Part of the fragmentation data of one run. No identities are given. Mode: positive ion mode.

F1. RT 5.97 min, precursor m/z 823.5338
Peak: 86.0947 / 5
Peak: 96.0911 / 8
Peak: 121.1025 / 7
Peak: 175.0392 / 6
Peak: 215.1613 / 6
Peak: 217.1286 / 6
Peak: 415.2761 / 15
Peak: 416.2798 / 14
Peak: 431.2476 / 53
Peak: 432.2593 / 13
Peak: 433.2602 / 11
Peak: 433.2932 / 6
Peak: 437.1827 / 17
Peak: 437.2646 / 86
Peak: 438.2753 / 9
Peak: 449.2587 / 65
Peak: 450.2569 / 18
Peak: 467.2674 / 22
Peak: 468.2660 / 8
Peak: 505.1993 / 6
Peak: 592.3826 / 5
Peak: 600.8771 / 8
Peak: 609.9000 / 6
Peak: 618.3919 / 18
Peak: 627.3962 / 8
Peak: 627.8994 / 16
Peak: 628.3837 / 6
Peak: 823.5352 / 100

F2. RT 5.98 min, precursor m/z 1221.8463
Peak: 437.2660 / 66
Peak: 438.2665 / 18
Peak: 439.2677 / 3
Peak: 440.2770 / 1
Peak: 455.2752 / 3
Peak: 823.5431 / 4
Peak: 824.5416 / 11
Peak: 825.5481 / 11
Peak: 826.5480 / 3
Peak: 827.5302 / 3
Peak: 828.5225 / 2
Peak: 829.5545 / 100
Peak: 830.5605 / 51
Peak: 831.5594 / 13
Peak: 832.5662 / 4

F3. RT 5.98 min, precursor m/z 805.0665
Peak: 357.2804 / 3
Peak: 415.2823 / 100
Peak: 416.2861 / 21
Peak: 417.2881 / 3
Peak: 433.2927 / 15
Peak: 434.2954 / 4
Peak: 608.4185 / 2
Peak: 608.9232 / 1

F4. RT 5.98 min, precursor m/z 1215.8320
Peak: 431.2601 / 2
Peak: 437.2652 / 22
Peak: 438.2685 / 4
Peak: 449.2632 / 2
Peak: 455.2811 / 1
Peak: 627.3948 / 2
Peak: 823.5392 / 100
Peak: 824.4483 / 1
Peak: 824.5416 / 50
Peak: 825.5431 / 18
Peak: 826.5475 / 5
Peak: 827.5291 / 4
Peak: 828.5394 / 1
Peak: 829.5553 / 53
Peak: 830.5613 / 9

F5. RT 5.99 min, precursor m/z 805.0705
Peak: 357.2803 / 3
Peak: 415.2830 / 100
Peak: 416.2861 / 23
Peak: 417.2886 / 3
Peak: 433.2934 / 17
Peak: 434.2971 / 4
Peak: 608.4233 / 2
Peak: 608.9225 / 1

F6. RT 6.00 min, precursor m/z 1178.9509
Peak: 339.2692 / 5
Peak: 340.2719 / 1
Peak: 357.2796 / 100
Peak: 358.2834 / 28
Peak: 359.2847 / 4
Peak: 375.2900 / 24
Peak: 376.2936 / 6
Peak: 393.3010 / 3
Peak: 767.5807 / 3
Peak: 768.5870 / 1
Peak: 785.5942 / 13
Peak: 786.5942 / 7
Peak: 787.6040 / 2

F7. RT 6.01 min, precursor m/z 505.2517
Peak: 264.0753 / 11
Peak: 269.1944 / 10
Peak: 277.1122 / 5
Peak: 305.1277 / 6
Peak: 358.2773 / 5
Peak: 362.0771 / 8
Peak: 388.7175 / 13
Peak: 398.2439 / 8
Peak: 401.2601 / 5
Peak: 413.2295 / 5
Peak: 414.2382 / 7
Peak: 415.2820 / 11
Peak: 419.2526 / 8
Peak: 420.2694 / 5
Peak: 422.2009 / 10
Peak: 431.2466 / 34
Peak: 434.3061 / 9
Peak: 437.2635 / 100
Peak: 438.2820 / 12
Peak: 439.2546 / 7
Peak: 440.2270 / 7
Peak: 449.2704 / 17
Peak: 455.2870 / 11
Peak: 467.2729 / 10
Peak: 490.2894 / 7

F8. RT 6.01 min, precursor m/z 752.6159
Peak: 207.1378 / 6
Peak: 221.1351 / 7
Peak: 223.1663 / 4
Peak: 243.1126 / 5
Peak: 321.2601 / 4
Peak: 339.0106 / 4
Peak: 358.2789 / 5
Peak: 360.3270 / 46
Peak: 361.3224 / 6
Peak: 362.3119 / 4
Peak: 363.1901 / 4
Peak: 372.8984 / 6
Peak: 411.2538 / 6
Peak: 415.2824 / 100
Peak: 416.2849 / 29
Peak: 417.2871 / 13
Peak: 433.2982 / 16
Peak: 435.2980 / 4
Peak: 437.2527 / 4
Peak: 443.2320 / 4
Peak: 451.2663 / 6
Peak: 471.2714 / 5
Peak: 493.1826 / 5
Peak: 512.9929 / 4
Peak: 529.1960 / 5
Peak: 560.9789 / 5
Peak: 572.2912 / 6
Peak: 710.8053 / 8

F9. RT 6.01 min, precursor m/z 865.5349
Peak: 80.9491 / 34
Peak: 82.9451 / 21
Peak: 220.9898 / 6
Peak: 230.1088 / 7
Peak: 265.1056 / 7
Peak: 309.1559 / 8
Peak: 313.1727 / 7
Peak: 333.1676 / 6
Peak: 415.2846 / 13
Peak: 418.7854 / 7
Peak: 437.2659 / 29
Peak: 438.2672 / 17
Peak: 472.2610 / 6
Peak: 473.2434 / 100
Peak: 474.2473 / 53
Peak: 475.2413 / 48
Peak: 476.2598 / 12
Peak: 477.2418 / 8
Peak: 489.2186 / 11
Peak: 521.1131 / 9
Peak: 585.2209 / 6
Peak: 635.8711 / 6
Peak: 692.9651 / 7
Peak: 707.4180 / 9
Peak: 791.9210 / 9
Peak: 807.6043 / 6
Peak: 851.9987 / 7
Peak: 861.4601 / 8

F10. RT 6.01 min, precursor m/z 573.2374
Peak: 236.1782 / 8
Peak: 341.1201 / 6
Peak: 345.1587 / 7
Peak: 347.1523 / 8
Peak: 357.2122 / 4
Peak: 395.2570 / 5
Peak: 413.2346 / 5
Peak: 415.2808 / 22
Peak: 430.1133 / 8
Peak: 437.2139 / 5
Peak: 437.2671 / 100
Peak: 438.2717 / 25
Peak: 443.2360 / 7
Peak: 478.2895 / 8
Peak: 498.2216 / 7
Peak: 504.2456 / 5
Peak: 505.1880 / 5
Peak: 505.2539 / 17
Peak: 506.2397 / 7
Peak: 512.2626 / 9
Peak: 515.2280 / 7
Peak: 528.2003 / 6
Peak: 531.1805 / 6
Peak: 542.2311 / 5
Peak: 549.1234 / 4
Peak: 559.1329 / 5
Peak: 570.2327 / 5
Peak: 573.2405 / 7

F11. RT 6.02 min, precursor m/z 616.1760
Peak: 110.1034 / 3
Peak: 206.1516 / 3
Peak: 222.0990 / 4
Peak: 225.1141 / 3
Peak: 338.1537 / 3
Peak: 358.2780 / 7
Peak: 371.9668 / 4
Peak: 396.2543 / 3
Peak: 415.2827 / 8
Peak: 421.8147 / 5
Peak: 429.1962 / 3
Peak: 437.2744 / 9
Peak: 455.9952 / 3
Peak: 540.0375 / 5
Peak: 547.2398 / 5
Peak: 555.1637 / 7
Peak: 557.1621 / 62
Peak: 558.1739 / 28
Peak: 559.1622 / 8
Peak: 572.1356 / 6
Peak: 572.1887 / 4
Peak: 573.1681 / 3
Peak: 585.1625 / 4
Peak: 591.1896 / 3
Peak: 599.1854 / 5
Peak: 611.3797 / 4
Peak: 614.1738 / 5
Peak: 616.1774 / 100

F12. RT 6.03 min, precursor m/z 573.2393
Peak: 116.0723 / 4
Peak: 147.1243 / 4
Peak: 161.0196 / 4
Peak: 181.0858 / 5
Peak: 190.0312 / 5
Peak: 215.1822 / 5
Peak: 268.1033 / 6
Peak: 314.9782 / 4
Peak: 343.2189 / 4
Peak: 357.2820 / 4
Peak: 410.2456 / 5
Peak: 413.2375 / 6
Peak: 416.2896 / 4
Peak: 437.2656 / 100
Peak: 438.2182 / 4
Peak: 438.2711 / 24
Peak: 439.2691 / 6
Peak: 449.2551 / 12
Peak: 450.2735 / 5
Peak: 469.2403 / 4
Peak: 478.2935 / 5
Peak: 489.2086 / 4
Peak: 505.2496 / 4
Peak: 505.3275 / 4
Peak: 506.2625 / 4
Peak: 511.1917 / 6
Peak: 528.1620 / 4
Peak: 573.2468 / 8

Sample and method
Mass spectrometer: maXis
Preparation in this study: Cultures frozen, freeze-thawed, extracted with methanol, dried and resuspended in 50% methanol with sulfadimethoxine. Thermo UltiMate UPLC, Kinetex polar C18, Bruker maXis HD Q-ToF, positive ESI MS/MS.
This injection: extract: methanol; medium: reinforced clostridial medium with bile salts; strain: Actinomyces viscosus C505; time: 72 h anaerobic incubation; method: polar C18 reverse phase, positive ESI, maXis Q-ToF; run type: medium control
Study: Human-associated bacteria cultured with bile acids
